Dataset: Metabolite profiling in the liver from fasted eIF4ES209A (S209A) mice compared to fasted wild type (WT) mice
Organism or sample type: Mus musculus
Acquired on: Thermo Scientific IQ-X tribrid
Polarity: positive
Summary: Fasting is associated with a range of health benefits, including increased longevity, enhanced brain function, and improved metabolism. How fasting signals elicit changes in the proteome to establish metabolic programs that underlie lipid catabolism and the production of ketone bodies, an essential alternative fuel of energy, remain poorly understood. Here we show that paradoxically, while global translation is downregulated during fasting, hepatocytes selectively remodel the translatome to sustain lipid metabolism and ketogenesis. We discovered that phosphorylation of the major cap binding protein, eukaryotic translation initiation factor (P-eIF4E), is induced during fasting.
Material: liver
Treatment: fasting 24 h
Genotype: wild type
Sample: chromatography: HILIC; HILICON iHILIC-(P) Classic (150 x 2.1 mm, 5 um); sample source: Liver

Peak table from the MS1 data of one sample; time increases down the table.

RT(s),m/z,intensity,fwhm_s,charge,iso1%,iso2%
850,207.124,1.3e5,177,1,14,-
850,89.107,1.1e5,35,-,-,-
850,72.081,1.1e5,221,-,-,-
850,308.092,8.7e4,188,-,-,-
850,88.112,6.9e4,246,-,-,-
850,103.956,5.8e4,171,-,-,-
850,123.964,5.1e4,190,-,-,-
850,233.915,4.8e4,159,-,-,-
850,235.913,4.7e4,135,-,-,-
853,112.087,3.1e5,38,-,-,-
853,114.066,2.1e5,248,-,-,-
853,269.108,7.8e4,245,-,-,-
853,117.066,4.4e4,229,-,-,-
853,168.066,4.4e4,246,-,-,-
855,101.071,1.0e5,248,-,-,-
855,132.102,9.7e4,248,-,-,-
856,116.071,1.3e5,246,-,-,-
856,147.077,1.2e5,237,-,-,-
856,185.627,6.1e4,155,-,-,-
856,123.059,3.6e4,24,-,-,-
858,123.058,4.9e4,49,-,-,-
858,257.933,4.1e4,121,-,-,-
859,212.100,7.0e4,6,-,-,-
861,230.140,1.1e5,212,-,-,-
866,83.060,7.7e4,248,-,-,-
867,95.060,4.2e5,248,1,6,-
867,99.055,1.2e5,246,-,-,-
867,147.113,6.5e4,190,-,-,-
867,137.065,5.2e4,245,-,-,-
869,156.077,7.8e4,204,-,-,-
869,130.086,7.0e4,246,-,-,-
873,226.144,8.7e4,245,-,-,-
873,160.181,5.1e4,248,-,-,-
878,212.105,7.3e4,20,-,-,-
881,90.055,1.2e5,246,-,-,-
881,232.041,5.1e4,102,-,-,-
883,146.165,2.7e5,220,-,-,-
883,158.097,5.6e4,248,-,-,-
888,271.144,1.2e5,17,-,-,-
888,132.077,4.2e4,9,-,-,-
888,106.086,3.7e4,245,-,-,-
891,74.060,1.6e5,246,-,-,-
891,124.059,1.4e5,248,-,-,-
891,174.128,4.5e4,246,-,-,-
892,160.097,7.8e4,248,-,-,-
892,228.196,4.6e4,243,-,-,-
894,279.094,7.3e4,246,-,-,-
894,120.066,6.9e4,243,-,-,-
899,88.076,2.2e5,179,-,-,-
902,102.055,6.3e4,246,-,-,-
902,348.071,6.0e4,174,-,-,-
902,110.071,3.8e4,246,-,-,-
903,200.184,5.2e4,246,-,-,-
903,169.097,4.9e4,246,-,-,-
905,128.071,1.6e5,246,-,-,-
905,247.094,6.6e4,243,-,-,-
905,123.058,4.0e4,30,-,-,-
906,172.153,9.1e4,248,-,-,-
908,212.086,6.0e4,63,-,-,-
910,138.066,3.7e4,248,-,-,-
911,123.060,4.2e4,27,-,-,-
914,194.154,1.4e5,243,-,-,-
914,126.055,9.3e4,168,-,-,-
921,144.066,5.6e4,245,-,-,-
925,252.144,1.6e5,246,-,-,-
925,405.201,4.6e4,220,-,-,-
927,112.087,2.9e5,61,-,-,-
928,224.128,4.2e4,245,-,-,-
932,212.165,1.5e5,245,-,-,-
932,130.050,6.1e4,243,-,-,-
933,74.096,3.1e5,212,-,-,-
933,208.170,1.9e5,248,-,-,-
933,84.044,6.0e4,246,-,-,-
933,142.948,4.7e4,215,-,-,-
933,145.134,4.6e4,245,-,-,-
933,120.972,3.8e4,209,-,-,-
933,332.186,3.7e4,243,-,-,-
935,112.087,3.0e5,25,-,-,-
935,143.082,4.3e4,246,-,-,-
936,100.112,1.2e5,246,-,-,-
941,169.134,1.6e5,248,1,14,-
941,102.128,6.6e4,248,-,-,-
942,166.086,7.1e4,245,-,-,-
947,129.066,9.1e4,246,-,-,-
947,308.186,3.8e4,243,-,-,-
947,242.175,3.5e4,243,-,-,-
952,114.091,6.2e4,246,-,-,-
953,123.058,3.6e4,16,-,-,-
955,86.096,5.1e4,246,-,-,-
957,105.074,5.4e4,243,-,-,-
958,212.086,7.2e4,36,-,-,-
958,288.254,5.6e4,243,-,-,-
961,170.118,3.7e4,243,-,-,-
963,126.066,5.1e4,243,-,-,-
963,132.066,3.6e4,243,-,-,-
969,110.060,4.6e4,248,-,-,-
969,117.102,4.0e4,246,-,-,-
972,127.073,8.0e4,245,-,-,-
974,257.150,8.2e4,242,-,-,-
979,198.124,1.0e5,242,-,-,-
980,112.087,2.8e5,16,-,-,-
980,212.105,8.9e4,30,-,-,-
980,115.087,4.1e4,248,-,-,-
993,114.055,4.4e4,245,-,-,-
994,310.202,1.2e5,243,-,-,-
994,244.191,3.6e4,243,-,-,-
996,212.084,7.0e4,158,-,-,-
996,109.076,6.1e4,246,-,-,-
996,89.071,3.8e4,243,-,-,-
997,187.108,5.1e4,245,-,-,-
997,76.076,4.1e4,246,-,-,-
999,226.180,3.3e5,243,1,16,-
999,383.219,1.1e5,238,-,-,-
999,113.071,7.8e4,246,-,-,-
999,158.154,6.2e4,246,-,-,-
999,200.128,4.6e4,243,-,-,-
1005,139.018,5.2e4,238,-,-,-
1007,111.092,8.1e4,248,-,-,-
1008,155.154,5.9e4,248,-,-,-
1008,139.050,4.1e4,245,-,-,-
1015,123.041,2.2e5,243,-,-,-
1015,112.051,1.3e5,238,-,-,-
1015,86.060,1.3e5,243,-,-,-
1016,104.107,2.8e5,245,1,5,-
1016,88.076,2.4e5,67,-,-,-
1016,162.113,7.5e4,243,-,-,-
1016,127.050,6.7e4,245,-,-,-
1016,313.176,6.4e4,243,-,-,-
1016,228.232,6.2e4,245,-,-,-
1016,216.067,5.5e4,169,-,-,-
1016,120.056,3.9e4,246,-,-,-
1016,137.046,3.6e4,245,-,-,-
1018,212.100,9.5e4,11,-,-,-
1021,100.076,6.4e4,246,-,-,-
1021,96.957,4.4e4,199,-,-,-
1026,126.055,9.2e4,80,-,-,-
1029,194.118,6.4e4,238,-,-,-
1030,212.086,9.4e4,58,-,-,-
1033,97.040,5.8e4,246,-,-,-
1033,461.140,3.6e4,127,-,-,-
1035,371.317,2.6e5,245,1,26,4
1035,111.055,1.1e5,246,-,-,-
1035,214.100,8.2e4,215,-,-,-
1035,96.044,7.9e4,245,-,-,-
1035,186.124,5.3e4,248,-,-,-
1035,128.082,4.8e4,245,-,-,-
1035,131.118,4.4e4,245,-,-,-
1035,127.087,4.1e4,246,-,-,-
1035,97.076,3.5e4,246,-,-,-
1038,97.991,1.4e5,237,-,-,-
1038,123.059,3.6e4,19,-,-,-
1048,365.208,1.1e5,242,-,-,-
1049,112.087,2.7e5,44,1,8,-
1051,149.023,1.3e5,243,-,-,-
1051,212.105,1.1e5,9,-,-,-
1051,400.245,1.1e5,240,-,-,-
1051,163.133,9.3e4,245,-,-,-
1051,333.170,8.6e4,168,-,-,-
1051,100.039,4.1e4,245,-,-,-
1051,212.111,4.0e4,119,-,-,-
1052,239.139,3.1e5,231,-,-,-
1052,279.159,1.2e5,243,-,-,-
1052,235.081,9.1e4,184,-,-,-
1060,123.085,5.5e4,237,-,-,-
1060,193.134,4.0e4,243,-,-,-
1062,172.116,1.2e5,245,-,-,-
1066,445.166,8.9e4,97,-,-,-
1066,240.143,4.6e4,218,-,-,-
1068,98.071,7.8e4,132,-,-,-
1069,241.155,1.3e5,238,1,17,-
1073,236.073,5.3e4,185,-,-,-
1074,212.107,8.5e4,82,-,-,-
1079,215.094,3.7e4,146,-,-,-
